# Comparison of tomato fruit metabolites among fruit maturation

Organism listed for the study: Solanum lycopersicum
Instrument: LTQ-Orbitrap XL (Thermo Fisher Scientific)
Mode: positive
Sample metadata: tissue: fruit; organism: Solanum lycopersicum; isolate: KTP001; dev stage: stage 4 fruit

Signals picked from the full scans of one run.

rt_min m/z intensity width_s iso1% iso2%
15.40 327.101 5.7e4 15 - -
15.40 241.143 4.1e4 21 - -
15.43 167.107 2.1e5 9 12 -
15.43 347.170 1.7e5 12 18 -
15.43 329.159 1.3e5 12 18 -
15.43 123.117 4.2e4 17 - -
15.46 627.156 4.4e5 12 32 -
15.46 303.050 2.2e5 12 23 -
15.46 319.139 2.0e5 14 14 -
15.46 465.103 6.6e4 12 - -
15.46 363.165 5.7e4 12 - -
15.46 398.202 5.0e4 12 - -
15.48 127.039 2.8e5 90 - -
15.48 231.050 1.3e5 19 - -
15.48 301.128 5.4e4 14 - -
15.51 394.095 5.3e5 10 17 5
15.51 273.076 4.7e5 12 17 -
15.51 122.027 7.8e4 10 - -
15.51 327.106 6.8e4 43 - -
15.51 153.018 6.4e4 10 - -
15.51 577.697 4.6e4 19 - -
15.51 261.171 4.6e4 10 - -
15.54 470.187 5.1e4 12 - -
15.57 395.191 1.3e5 11 17 -
15.57 377.181 1.0e5 14 19 -
15.57 412.218 6.5e4 12 - -
15.60 245.138 5.3e4 19 - -
15.63 380.191 4.7e4 14 - -
15.66 371.206 5.8e4 19 - -
15.69 533.259 1.3e5 17 35 -
15.69 314.139 7.1e4 12 - -
15.69 520.333 4.4e4 14 - -
15.72 199.308 6.3e4 14 - -
15.72 451.117 6.2e4 12 - -
15.72 642.277 4.8e4 10 - -
15.72 271.154 4.1e4 30 - -
15.75 169.122 4.6e4 29 - -
15.75 179.049 4.4e4 9 - -
15.77 158.003 2.7e5 161 - -
15.80 290.232 1.6e5 12 18 -
15.80 312.123 5.4e4 12 - -
15.83 227.164 3.1e5 19 13 -
15.83 273.076 2.5e5 12 13 -
15.83 441.144 1.7e5 12 26 -
15.83 550.213 5.2e4 12 - -
15.83 492.186 4.9e4 11 - -
15.83 199.314 4.6e4 7 - -
15.89 127.112 5.3e4 21 - -
15.89 360.108 4.9e4 12 - -
15.92 388.160 4.5e4 12 - -
15.95 130.048 4.4e4 17 - -
15.98 201.149 2.8e5 12 11 -
15.98 408.259 1.7e5 12 24 -
15.98 380.228 1.5e5 12 18 -
15.98 638.266 8.5e4 12 29 -
15.98 327.111 5.4e4 40 - -
15.98 247.190 4.0e4 14 - -
16.01 363.201 1.6e5 12 15 -
16.07 418.171 4.1e4 12 - -
16.12 250.191 7.4e4 13 - -
16.12 199.313 6.7e4 7 - -
16.15 451.123 4.2e5 13 21 -
16.15 265.143 2.4e5 13 20 -
16.15 400.244 6.2e4 12 - -
16.15 444.223 4.9e4 15 - -
16.15 577.646 4.0e4 17 67 -
16.17 289.071 2.7e5 13 16 -
16.17 163.060 5.6e4 12 - -
16.20 689.335 4.1e4 8 - -
16.23 506.223 4.1e5 13 24 -
16.23 325.113 1.8e5 12 - -
16.26 236.184 4.6e5 97 - -
16.26 145.050 2.8e5 10 - -
16.26 124.039 4.8e4 19 - -
16.26 577.936 4.1e4 20 - -
16.29 597.181 5.6e4 10 - -
16.29 327.091 5.0e4 21 - -
16.32 303.090 4.6e4 12 - -
16.34 187.133 5.2e4 12 - -
16.37 662.287 8.5e4 12 30 -
16.37 406.117 4.8e4 14 - -
16.40 247.133 4.1e4 11 - -
16.43 327.081 4.1e4 16 - -
16.46 577.997 5.0e4 35 - -
16.46 246.170 4.3e4 39 - -
16.49 171.149 3.7e5 36 - -
16.49 181.122 6.9e4 25 - -
16.52 533.259 2.8e5 14 30 -
16.52 371.206 1.9e5 14 24 -
16.52 209.154 8.2e4 19 - -
16.52 578.021 4.4e4 9 - -
16.52 550.286 4.3e4 10 - -
16.58 327.107 5.6e4 21 - -
16.58 129.055 4.0e4 54 - -
16.61 695.365 4.0e5 11 36 8
16.61 273.076 2.9e5 12 15 -
16.61 169.122 9.5e4 14 - -
16.61 366.212 6.1e4 16 - -
16.64 611.161 2.5e5 11 28 -
16.64 535.275 1.8e5 11 33 -
16.64 373.222 1.2e5 11 15 -
16.64 303.050 1.2e5 11 13 -
16.64 211.169 5.7e4 12 - -
16.64 495.244 4.6e4 18 - -
16.73 348.274 1.1e5 11 20 -
16.73 199.315 6.0e4 9 - -
16.76 304.248 1.1e5 16 15 -
16.76 316.118 6.0e4 12 - -
16.79 327.100 5.6e4 10 - -
16.79 770.432 5.1e4 10 - -
16.84 537.124 4.6e4 12 35 -
16.84 427.160 4.3e4 14 - -
16.84 716.203 4.2e4 10 - -
16.87 432.186 1.3e5 14 22 -
16.87 606.239 1.0e5 12 27 -
16.87 409.149 9.0e4 14 23 -
16.87 397.149 6.7e4 14 36 -
16.87 415.160 6.1e4 10 - -
16.87 379.139 6.0e4 10 - -
16.87 434.238 4.1e4 21 - -
16.90 530.244 8.9e4 12 - -
16.90 327.094 6.1e4 9 - -
16.93 611.161 3.6e5 10 33 7
16.93 287.055 3.1e5 10 16 -
16.93 449.108 9.2e4 10 31 -
16.93 597.181 6.0e4 17 35 -
16.93 577.855 4.4e4 12 - -
16.93 577.874 4.1e4 10 - -
16.96 145.050 2.5e5 107 - -
16.96 435.128 6.1e4 17 - -
16.96 327.083 4.9e4 28 - -
16.99 171.149 4.1e5 50 - -
16.99 284.128 1.8e5 11 14 -
16.99 446.181 1.6e5 11 22 -
16.99 199.312 6.8e4 16 - -
16.99 577.813 4.2e4 7 - -
17.02 315.134 6.0e4 11 - -
17.02 327.079 5.8e4 11 - -
17.08 462.176 6.9e4 9 - -
17.08 436.218 5.6e4 10 - -
17.08 327.073 4.5e4 12 - -
17.11 274.201 4.0e4 43 - -
17.11 578.221 4.0e4 10 - -
17.13 380.191 6.7e4 12 - -
17.13 201.112 4.7e4 19 - -
17.13 172.153 4.5e4 149 - -
17.13 159.138 4.4e4 12 - -
17.16 628.298 4.0e4 9 - -
17.19 291.180 8.8e4 12 - -
17.19 577.863 5.1e4 27 - -
17.19 335.112 4.0e4 9 - -
17.22 470.259 1.5e5 12 19 -
17.22 276.163 1.0e5 12 - -
17.22 503.248 5.2e4 9 - -
17.25 475.217 4.8e4 14 - -
17.25 209.154 4.5e4 14 - -
17.28 623.315 4.0e5 10 65 -
17.28 295.102 3.4e5 10 13 -
17.28 457.155 1.4e5 10 21 -
17.28 521.129 1.1e5 10 31 -
17.28 422.852 5.2e4 8 - -
17.28 533.775 4.6e4 8 - -
17.31 610.395 1.9e5 10 36 -
17.31 325.113 1.6e5 10 - -
17.31 700.208 1.1e5 12 34 -
17.31 163.060 7.8e4 10 - -
17.31 1228.596 6.3e4 10 46 24
17.31 327.074 5.3e4 7 - -
17.31 811.418 5.0e4 29 - -
17.33 577.800 4.3e4 28 - -
17.36 473.202 1.2e5 12 29 -
17.36 207.138 7.6e4 12 - -
17.36 235.184 6.2e4 10 - -
17.36 137.096 5.3e4 20 - -
17.36 455.191 4.8e4 10 - -
17.39 126.055 1.0e5 206 - -
17.39 199.180 9.2e4 1335 - -
17.39 490.228 6.1e4 12 - -
17.39 578.015 4.7e4 19 - -
17.39 235.176 4.4e4 20 - -
17.39 251.070 4.1e4 8 - -
17.42 679.187 4.6e4 10 36 -
17.44 730.219 7.4e4 12 40 -
17.47 694.292 6.5e4 11 - -
17.50 581.186 1.5e5 11 27 -
17.50 476.191 1.3e5 13 31 -
17.52 272.186 9.7e4 25 20 -
17.52 563.176 6.6e4 11 35 -
17.52 464.212 5.3e4 13 - -
17.55 207.159 1.7e5 23 13 -
17.55 434.238 1.3e5 23 - -
17.55 252.217 6.4e4 21 - -
17.55 577.909 4.3e4 14 - -
17.58 465.103 4.7e5 11 24 -
17.58 449.108 8.9e4 11 24 -
17.58 436.218 8.7e4 13 - -
17.58 325.057 6.3e4 11 42 -
17.58 327.089 5.2e4 19 - -
17.60 633.143 4.7e4 13 33 -
17.63 724.266 1.1e5 11 37 -
